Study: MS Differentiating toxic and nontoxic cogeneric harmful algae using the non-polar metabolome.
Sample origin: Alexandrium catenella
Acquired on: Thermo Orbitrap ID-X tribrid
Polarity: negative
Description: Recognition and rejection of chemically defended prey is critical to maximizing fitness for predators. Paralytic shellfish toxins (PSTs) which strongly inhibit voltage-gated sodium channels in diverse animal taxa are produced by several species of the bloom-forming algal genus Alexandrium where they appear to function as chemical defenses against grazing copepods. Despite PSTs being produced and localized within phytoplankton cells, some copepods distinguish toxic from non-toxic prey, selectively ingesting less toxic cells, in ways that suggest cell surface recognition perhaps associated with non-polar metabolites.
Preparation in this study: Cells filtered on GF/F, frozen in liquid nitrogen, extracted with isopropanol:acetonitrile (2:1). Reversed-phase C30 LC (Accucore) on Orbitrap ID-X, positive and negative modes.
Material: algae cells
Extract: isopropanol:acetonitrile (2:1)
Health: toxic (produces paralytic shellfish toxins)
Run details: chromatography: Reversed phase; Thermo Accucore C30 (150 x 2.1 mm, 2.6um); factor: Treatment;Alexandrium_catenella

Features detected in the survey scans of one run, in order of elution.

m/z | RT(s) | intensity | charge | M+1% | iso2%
717.396 | 116 | 1.0e5 | - | - | -
747.409 | 116 | 9.7e4 | - | - | -
368.234 | 116 | 9.5e4 | - | - | -
349.205 | 116 | 8.9e4 | - | - | -
672.185 | 117 | 4.9e5 | 1 | 22 | -
373.111 | 117 | 2.5e5 | - | - | -
1050.537 | 117 | 1.5e5 | 1 | 92 | -
492.355 | 117 | 1.1e5 | - | - | -
969.556 | 117 | 3.4e5 | 1 | 66 | -
343.227 | 117 | 3.2e5 | 1 | 23 | -
1299.541 | 117 | 3.0e5 | 1 | 111 | 60
536.345 | 117 | 3.0e5 | - | - | -
593.359 | 117 | 1.8e5 | 1 | 39 | -
897.372 | 117 | 1.5e5 | 1 | 78 | -
1158.552 | 118 | 5.4e5 | 1 | 73 | 25
822.440 | 118 | 3.6e5 | 1 | 27 | -
273.187 | 118 | 3.2e5 | 1 | 20 | -
739.394 | 118 | 1.1e5 | 1 | 57 | -
745.381 | 118 | 9.2e4 | - | - | -
457.297 | 119 | 1.6e5 | - | - | -
299.259 | 119 | 1.6e5 | - | - | -
402.114 | 119 | 9.2e4 | - | - | -
588.375 | 119 | 5.2e5 | 1 | 36 | -
757.380 | 119 | 2.1e5 | 1 | 55 | -
425.327 | 119 | 1.3e5 | - | - | -
544.290 | 119 | 1.1e5 | - | - | -
417.211 | 120 | 1.8e5 | 1 | 24 | -
476.303 | 120 | 1.5e5 | 1 | 33 | -
1091.720 | 120 | 1.2e5 | 1 | 70 | -
718.954 | 120 | 1.1e5 | - | - | -
888.969 | 120 | 9.8e4 | - | - | -
699.381 | 120 | 4.1e5 | 1 | 36 | -
1513.100 | 120 | 3.1e5 | 1 | 84 | 43
429.286 | 120 | 2.6e5 | - | - | -
1654.089 | 120 | 1.9e5 | 1 | 119 | 63
255.233 | 120 | 1.0e5 | - | - | -
648.343 | 121 | 1.1e5 | - | - | -
524.337 | 121 | 5.5e5 | 1 | 33 | 42
709.384 | 121 | 4.6e5 | 1 | 33 | -
397.332 | 121 | 2.2e5 | 1 | 33 | -
1796.079 | 121 | 2.0e5 | 1 | 65 | -
1550.896 | 121 | 1.8e5 | 2 | 120 | -
659.401 | 121 | 1.3e5 | - | - | -
1795.076 | 121 | 1.0e5 | - | - | -
696.433 | 121 | 9.6e4 | - | - | -
1480.398 | 121 | 9.4e4 | 2 | 148 | -
629.348 | 122 | 3.9e5 | 1 | 43 | -
720.400 | 122 | 2.9e5 | 1 | 40 | -
1305.711 | 122 | 2.2e5 | 2 | 96 | -
395.244 | 122 | 2.0e5 | - | - | -
771.396 | 122 | 2.0e5 | 1 | 71 | -
990.533 | 122 | 1.4e5 | 2 | 147 | -
756.454 | 122 | 1.3e5 | - | - | -
1235.216 | 122 | 1.1e5 | 2 | 161 | -
367.231 | 122 | 9.3e4 | - | - | -
637.287 | 122 | 9.1e4 | - | - | -
692.459 | 122 | 1.8e5 | 1 | 36 | -
333.220 | 122 | 1.7e5 | - | - | -
705.242 | 122 | 1.3e5 | 1 | 39 | -
747.397 | 122 | 1.2e5 | - | - | -
1083.754 | 122 | 1.2e5 | - | - | -
711.315 | 122 | 1.2e5 | - | - | -
759.396 | 122 | 1.1e5 | 1 | 58 | -
717.422 | 122 | 1.1e5 | 1 | 60 | -
883.452 | 122 | 8.8e4 | - | - | -
505.303 | 123 | 5.7e5 | 1 | 28 | -
1007.522 | 123 | 3.0e5 | - | - | -
678.363 | 123 | 1.6e5 | - | - | -
646.417 | 123 | 1.1e5 | 1 | 41 | -
618.385 | 124 | 2.9e5 | 1 | 33 | -
887.480 | 124 | 2.5e5 | 1 | 51 | -
413.270 | 124 | 1.9e5 | 1 | 26 | -
580.339 | 124 | 1.4e5 | - | - | -
700.428 | 124 | 1.4e5 | - | - | -
879.431 | 124 | 1.1e5 | - | - | -
705.352 | 124 | 1.1e5 | - | - | -
689.246 | 124 | 8.8e4 | - | - | -
949.480 | 124 | 2.0e5 | 1 | 49 | -
339.290 | 124 | 1.3e5 | - | - | -
761.412 | 124 | 1.0e5 | - | - | -
737.415 | 124 | 9.0e4 | - | - | -
665.042 | 124 | 8.8e4 | - | - | -
683.200 | 125 | 4.4e5 | 1 | 38 | -
665.325 | 125 | 2.5e5 | 1 | 37 | 32
409.227 | 125 | 1.9e5 | - | - | -
743.341 | 125 | 1.6e5 | 1 | 62 | -
734.186 | 125 | 1.5e5 | 1 | 65 | -
1004.544 | 125 | 1.2e5 | 1 | 83 | -
963.496 | 125 | 2.3e5 | 1 | 58 | -
257.213 | 125 | 1.9e5 | - | - | -
756.490 | 125 | 1.8e5 | 1 | 43 | -
493.070 | 125 | 1.5e5 | - | - | -
401.254 | 125 | 1.3e5 | - | - | -
692.345 | 125 | 1.1e5 | - | - | -
611.320 | 125 | 1.0e5 | - | - | -
878.528 | 125 | 8.8e4 | - | - | -
909.409 | 125 | 8.7e4 | - | - | -
469.285 | 126 | 4.6e5 | 1 | 31 | -
1049.534 | 126 | 2.4e5 | - | - | -
773.414 | 126 | 2.2e5 | 1 | 53 | -
1269.530 | 126 | 2.1e5 | 1 | 121 | -
562.359 | 126 | 2.0e5 | - | - | -
1083.490 | 126 | 1.7e5 | 1 | 85 | -
531.319 | 126 | 1.7e5 | 1 | 43 | -
381.247 | 126 | 1.6e5 | - | - | -
790.511 | 126 | 1.4e5 | - | - | -
387.026 | 126 | 9.5e4 | - | - | -
332.998 | 126 | 9.4e4 | - | - | -
611.469 | 126 | 5.3e5 | 1 | 37 | -
859.450 | 126 | 4.2e5 | - | - | -
489.278 | 126 | 3.8e5 | 1 | 37 | -
670.417 | 126 | 3.4e5 | 1 | 37 | -
375.236 | 126 | 3.0e5 | - | - | -
513.311 | 126 | 2.5e5 | - | - | -
642.174 | 126 | 2.5e5 | - | - | -
699.195 | 126 | 2.5e5 | 1 | 41 | -
875.444 | 126 | 2.2e5 | 1 | 55 | -
879.478 | 126 | 2.0e5 | 1 | 47 | -
401.235 | 126 | 2.0e5 | - | - | -
707.161 | 126 | 1.8e5 | - | - | -
1279.355 | 126 | 1.8e5 | 1 | 85 | -
939.383 | 126 | 1.7e5 | 1 | 84 | -
557.336 | 126 | 1.7e5 | - | - | -
847.452 | 126 | 1.6e5 | 1 | 62 | -
401.164 | 126 | 1.4e5 | - | - | -
610.473 | 126 | 1.4e5 | - | - | -
204.989 | 126 | 1.0e5 | - | - | -
168.836 | 126 | 9.9e4 | - | - | -
497.328 | 127 | 5.5e5 | 1 | 42 | -
841.438 | 127 | 2.8e5 | 1 | 55 | -
885.465 | 127 | 1.4e5 | - | - | -
1053.510 | 127 | 1.1e5 | 1 | 78 | -
660.396 | 127 | 1.0e5 | - | - | -
156.981 | 127 | 1.0e5 | - | - | -
904.479 | 127 | 9.9e4 | 1 | 68 | -
358.994 | 127 | 9.6e4 | - | - | -
160.974 | 127 | 9.0e4 | - | - | -
601.362 | 127 | 8.6e4 | - | - | -
489.261 | 127 | 2.9e5 | 1 | 41 | -
791.426 | 127 | 2.6e5 | 1 | 31 | -
775.431 | 127 | 1.6e5 | 1 | 48 | -
1271.535 | 127 | 1.4e5 | - | - | -
200.859 | 127 | 1.3e5 | - | - | -
458.162 | 127 | 1.2e5 | - | - | -
415.270 | 127 | 1.2e5 | - | - | -
855.546 | 127 | 9.3e4 | - | - | -
437.247 | 127 | 9.1e4 | - | - | -
423.291 | 128 | 3.7e5 | 1 | 33 | -
719.140 | 128 | 2.9e5 | 1 | 36 | 35
401.270 | 128 | 2.7e5 | - | - | -
871.565 | 128 | 2.3e5 | 1 | 47 | -
639.388 | 128 | 2.0e5 | - | - | -
991.518 | 128 | 1.6e5 | - | - | -
411.348 | 128 | 1.4e5 | - | - | -
341.212 | 128 | 1.4e5 | - | - | -
785.412 | 128 | 1.4e5 | - | - | -
391.001 | 128 | 1.2e5 | - | - | -
455.317 | 128 | 1.1e5 | - | - | -
735.399 | 128 | 1.0e5 | - | - | -
1025.076 | 128 | 1.0e5 | - | - | -
987.497 | 129 | 5.5e5 | 1 | 65 | -
662.346 | 129 | 2.8e5 | 1 | 40 | -
862.533 | 129 | 2.6e5 | 1 | 48 | -
691.427 | 129 | 1.8e5 | - | - | -
355.019 | 129 | 1.4e5 | - | - | -
903.440 | 129 | 1.0e5 | - | - | -
170.833 | 129 | 9.2e4 | - | - | -
159.979 | 129 | 9.2e4 | - | - | -
938.996 | 129 | 9.0e4 | - | - | -
511.269 | 129 | 4.5e5 | 1 | 35 | -
833.437 | 129 | 4.1e5 | 1 | 53 | -
749.425 | 129 | 2.0e5 | - | - | -
173.435 | 129 | 1.8e5 | - | - | -
854.543 | 129 | 1.6e5 | - | - | -
413.210 | 129 | 1.3e5 | - | - | -
959.501 | 129 | 1.2e5 | 1 | 70 | -
487.020 | 129 | 1.2e5 | - | - | -
439.286 | 129 | 1.2e5 | - | - | -
678.443 | 129 | 1.2e5 | - | - | -
886.468 | 129 | 1.0e5 | - | - | -
451.039 | 129 | 9.9e4 | - | - | -
788.496 | 129 | 9.4e4 | - | - | -
419.032 | 129 | 9.4e4 | - | - | -
1067.544 | 129 | 9.3e4 | - | - | -
447.276 | 129 | 9.2e4 | - | - | -
583.038 | 129 | 8.6e4 | - | - | -
1305.711 | 130 | 4.0e5 | 1 | 94 | 63
720.352 | 130 | 3.9e5 | 1 | 50 | -
429.286 | 130 | 3.2e5 | 1 | 32 | -
966.541 | 130 | 2.9e5 | 1 | 65 | -
867.513 | 130 | 2.6e5 | 1 | 31 | -
665.403 | 130 | 1.3e5 | - | - | -
799.428 | 130 | 9.3e4 | - | - | -
409.332 | 130 | 1.4e5 | - | - | -
686.448 | 130 | 1.4e5 | - | - | -
614.391 | 130 | 9.2e4 | - | - | -
194.989 | 130 | 9.0e4 | - | - | -
1283.546 | 131 | 4.9e5 | 1 | 112 | 49
795.274 | 131 | 4.8e5 | 1 | 43 | -
271.228 | 131 | 3.9e5 | - | - | -
299.099 | 131 | 2.9e5 | - | - | -
399.254 | 131 | 2.6e5 | 1 | 20 | -
787.428 | 131 | 1.7e5 | - | - | -
757.438 | 131 | 1.6e5 | 1 | 54 | -
395.263 | 131 | 1.6e5 | - | - | -
341.269 | 131 | 9.7e4 | - | - | -
655.370 | 131 | 9.7e4 | - | - | -
377.237 | 131 | 9.2e4 | - | - | -
988.963 | 131 | 9.1e4 | - | - | -
505.011 | 131 | 9.1e4 | - | - | -
866.510 | 131 | 5.3e5 | - | - | -
918.990 | 131 | 2.6e5 | - | - | -
620.401 | 131 | 2.5e5 | 1 | 37 | -
755.426 | 131 | 1.7e5 | - | - | -
367.264 | 131 | 1.6e5 | - | - | -
1039.092 | 131 | 1.6e5 | - | - | -
921.409 | 131 | 1.5e5 | - | - | -
962.564 | 131 | 1.5e5 | - | - | -
405.017 | 131 | 1.4e5 | - | - | -
1289.488 | 131 | 1.4e5 | 1 | 88 | -
880.543 | 131 | 1.4e5 | - | - | -
437.023 | 131 | 1.2e5 | - | - | -
413.339 | 131 | 1.1e5 | - | - | -
651.305 | 131 | 1.1e5 | - | - | -
972.555 | 131 | 1.0e5 | 1 | 59 | -
583.315 | 131 | 9.8e4 | - | - | -
655.421 | 132 | 5.2e5 | 1 | 42 | -
935.484 | 132 | 5.1e5 | 1 | 41 | 18
1261.381 | 132 | 4.2e5 | 1 | 86 | 57
691.398 | 132 | 2.5e5 | - | - | -
721.177 | 132 | 2.5e5 | 1 | 52 | -
815.405 | 132 | 2.2e5 | - | - | -
335.226 | 132 | 1.6e5 | - | - | -
1215.376 | 132 | 1.3e5 | 1 | 120 | -
637.372 | 132 | 1.1e5 | - | - | -
674.412 | 132 | 9.8e4 | - | - | -
968.548 | 132 | 8.9e4 | - | - | -
801.443 | 132 | 8.8e4 | - | - | -
961.517 | 132 | 2.4e5 | 1 | 67 | 19
881.494 | 132 | 2.1e5 | - | - | -
1168.572 | 132 | 2.1e5 | 1 | 71 | -
769.415 | 132 | 2.0e5 | 1 | 53 | -
521.361 | 132 | 1.9e5 | - | - | -
459.312 | 132 | 1.8e5 | - | - | -
441.301 | 132 | 1.6e5 | - | - | -
441.265 | 132 | 1.5e5 | - | - | -
1275.360 | 132 | 1.4e5 | 1 | 89 | -
939.585 | 132 | 1.3e5 | - | - | -
828.549 | 132 | 1.3e5 | 1 | 42 | -
893.494 | 132 | 1.3e5 | 1 | 56 | -
500.360 | 132 | 1.3e5 | - | - | -
909.409 | 132 | 1.3e5 | 1 | 68 | -
767.425 | 132 | 1.3e5 | - | - | -
628.368 | 132 | 1.3e5 | - | - | -
964.579 | 132 | 1.2e5 | - | - | -
753.407 | 132 | 1.1e5 | - | - | -
562.323 | 132 | 1.0e5 | - | - | -
801.493 | 132 | 9.8e4 | - | - | -
451.002 | 132 | 9.5e4 | - | - | -
301.217 | 132 | 8.9e4 | - | - | -
489.278 | 133 | 4.7e5 | 1 | 34 | -
483.300 | 133 | 2.9e5 | 1 | 26 | -
497.295 | 133 | 1.0e5 | - | - | -
689.412 | 133 | 9.8e4 | - | - | -
855.478 | 133 | 2.6e5 | 1 | 45 | -
527.327 | 133 | 1.8e5 | - | - | -
948.585 | 133 | 1.8e5 | 1 | 69 | -
368.999 | 133 | 1.0e5 | - | - | -
922.554 | 133 | 9.1e4 | - | - | -
595.316 | 133 | 8.6e4 | - | - | -
435.312 | 133 | 8.6e4 | - | - | -
493.358 | 134 | 3.9e5 | 1 | 21 | -
520.387 | 134 | 3.9e5 | 1 | 26 | -
1379.810 | 134 | 3.5e5 | 1 | 67 | 26
365.236 | 134 | 3.4e5 | 1 | 25 | -
383.259 | 134 | 2.6e5 | - | - | -
803.426 | 134 | 2.3e5 | 1 | 58 | -
873.503 | 134 | 2.1e5 | - | - | -
429.265 | 134 | 1.7e5 | - | - | -
748.431 | 134 | 1.7e5 | - | - | -
784.486 | 134 | 1.5e5 | - | - | -
903.476 | 134 | 1.1e5 | - | - | -
404.302 | 134 | 9.8e4 | - | - | -
818.543 | 135 | 5.0e5 | 1 | 51 | 17
581.140 | 135 | 3.6e5 | 1 | 30 | 30
737.415 | 135 | 3.5e5 | 1 | 37 | -
727.226 | 135 | 3.5e5 | 1 | 44 | -
895.447 | 135 | 1.9e5 | 1 | 56 | -
467.375 | 135 | 1.6e5 | - | - | -
776.411 | 135 | 1.4e5 | - | - | -
398.291 | 135 | 1.3e5 | - | - | -
939.130 | 135 | 1.1e5 | - | - | -
865.551 | 135 | 1.0e5 | - | - | -
957.431 | 135 | 3.7e5 | 1 | 49 | 22
1033.538 | 135 | 3.4e5 | - | - | -
833.425 | 135 | 3.3e5 | 1 | 41 | 23
239.060 | 135 | 3.2e5 | - | - | -
911.442 | 135 | 3.0e5 | 1 | 45 | -
941.437 | 135 | 2.5e5 | 1 | 63 | -
926.600 | 135 | 1.8e5 | 1 | 60 | -
939.421 | 135 | 1.7e5 | 1 | 66 | -
670.417 | 135 | 1.5e5 | - | - | -
313.079 | 135 | 1.4e5 | - | - | -
223.028 | 135 | 1.4e5 | - | - | -
724.464 | 135 | 1.4e5 | - | - | -
893.431 | 135 | 1.2e5 | - | - | -
1053.107 | 135 | 1.1e5 | - | - | -
815.416 | 135 | 1.1e5 | - | - | -
926.531 | 135 | 9.2e4 | 1 | 73 | -
900.466 | 135 | 8.9e4 | - | - | -
782.470 | 136 | 3.0e5 | 1 | 43 | -
800.532 | 136 | 2.7e5 | 1 | 58 | -
797.448 | 136 | 2.6e5 | 1 | 37 | -
659.401 | 136 | 2.0e5 | 1 | 46 | -
696.433 | 136 | 1.5e5 | - | - | -
611.178 | 136 | 1.0e5 | - | - | -
1026.492 | 136 | 1.0e5 | - | - | -
299.223 | 136 | 9.5e4 | - | - | -
720.490 | 136 | 2.9e5 | 1 | 47 | -
439.380 | 136 | 2.3e5 | - | - | -
345.104 | 136 | 1.7e5 | - | - | -
710.448 | 136 | 1.6e5 | - | - | -
906.559 | 136 | 1.5e5 | 1 | 57 | -
1015.528 | 136 | 1.4e5 | 1 | 65 | -
779.438 | 136 | 1.3e5 | - | - | -
944.552 | 136 | 1.2e5 | - | - | -
271.228 | 137 | 5.5e5 | 1 | 16 | -
784.522 | 137 | 3.9e5 | 1 | 43 | -
916.510 | 137 | 2.3e5 | 1 | 59 | -
817.430 | 137 | 2.1e5 | 1 | 57 | -
901.478 | 137 | 2.0e5 | 1 | 47 | -
1465.970 | 137 | 1.9e5 | 1 | 37 | -
622.417 | 137 | 1.4e5 | - | - | -
726.480 | 137 | 1.1e5 | - | - | -
1534.879 | 137 | 1.0e5 | - | - | -
685.417 | 137 | 9.5e4 | - | - | -
681.401 | 137 | 9.4e4 | - | - | -
736.432 | 137 | 5.1e5 | 2 | 110 | -
665.412 | 137 | 3.0e5 | - | - | -
864.548 | 137 | 2.3e5 | - | - | -
977.600 | 137 | 1.6e5 | 1 | 67 | -
737.431 | 137 | 1.6e5 | 2 | 124 | -
803.472 | 137 | 1.3e5 | - | - | -
423.007 | 137 | 1.1e5 | - | - | -
827.543 | 137 | 1.0e5 | - | - | -
471.381 | 137 | 9.7e4 | - | - | -
409.263 | 138 | 2.8e5 | - | - | -
1034.542 | 138 | 2.3e5 | - | - | -
907.510 | 138 | 1.1e5 | - | - | -
771.454 | 138 | 1.1e5 | - | - | -
825.502 | 138 | 9.1e4 | - | - | -
741.354 | 138 | 3.5e5 | 1 | 41 | -
816.527 | 138 | 2.8e5 | 1 | 54 | -
379.234 | 138 | 2.6e5 | - | - | -
953.146 | 138 | 1.8e5 | - | - | -
789.456 | 138 | 1.7e5 | 1 | 52 | -
1025.489 | 138 | 1.6e5 | - | - | -
716.423 | 138 | 1.0e5 | - | - | -
977.143 | 139 | 5.2e5 | 2 | 89 | -
720.444 | 139 | 4.1e5 | - | - | -
1213.723 | 139 | 3.6e5 | 2 | 112 | -
1455.425 | 139 | 3.0e5 | 1 | 61 | -
989.548 | 139 | 2.6e5 | 1 | 71 | -
231.932 | 139 | 2.2e5 | - | - | -
1109.674 | 139 | 2.1e5 | 2 | 108 | -
884.530 | 139 | 2.0e5 | 1 | 43 | -
1088.957 | 139 | 1.6e5 | - | - | -
1204.717 | 139 | 1.6e5 | 2 | 149 | -
835.488 | 139 | 1.4e5 | 1 | 58 | -
502.376 | 139 | 1.1e5 | - | - | -
427.158 | 140 | 5.6e5 | - | - | -
1459.878 | 140 | 5.5e5 | 1 | 73 | 41
449.312 | 140 | 2.8e5 | - | - | -
490.072 | 140 | 2.3e5 | - | - | -
1117.672 | 140 | 2.2e5 | 2 | 109 | -
453.290 | 140 | 2.1e5 | - | - | -
655.338 | 140 | 2.1e5 | - | - | -
174.829 | 140 | 2.0e5 | - | - | -
1357.927 | 140 | 1.9e5 | 1 | 61 | -
488.075 | 140 | 1.8e5 | - | - | -
512.360 | 140 | 1.5e5 | - | - | -
355.227 | 140 | 1.3e5 | - | - | -
623.416 | 140 | 1.3e5 | - | - | -
591.357 | 140 | 1.2e5 | - | - | -
1525.001 | 140 | 9.0e4 | - | - | -
473.005 | 140 | 8.8e4 | - | - | -
195.811 | 140 | 4.7e5 | - | - | -
168.836 | 140 | 4.6e5 | - | - | -
787.573 | 140 | 3.8e5 | 1 | 50 | -
172.830 | 140 | 3.7e5 | - | - | -
411.359 | 140 | 3.5e5 | - | - | -
199.805 | 140 | 3.1e5 | - | - | -
747.289 | 140 | 2.5e5 | - | - | -
963.935 | 140 | 2.5e5 | - | - | -
172.832 | 140 | 2.3e5 | - | - | -
846.537 | 140 | 2.1e5 | - | - | -
381.337 | 140 | 1.9e5 | - | - | -
367.003 | 140 | 9.9e4 | - | - | -
814.391 | 140 | 9.7e4 | - | - | -
861.420 | 141 | 3.1e5 | 1 | 59 | -
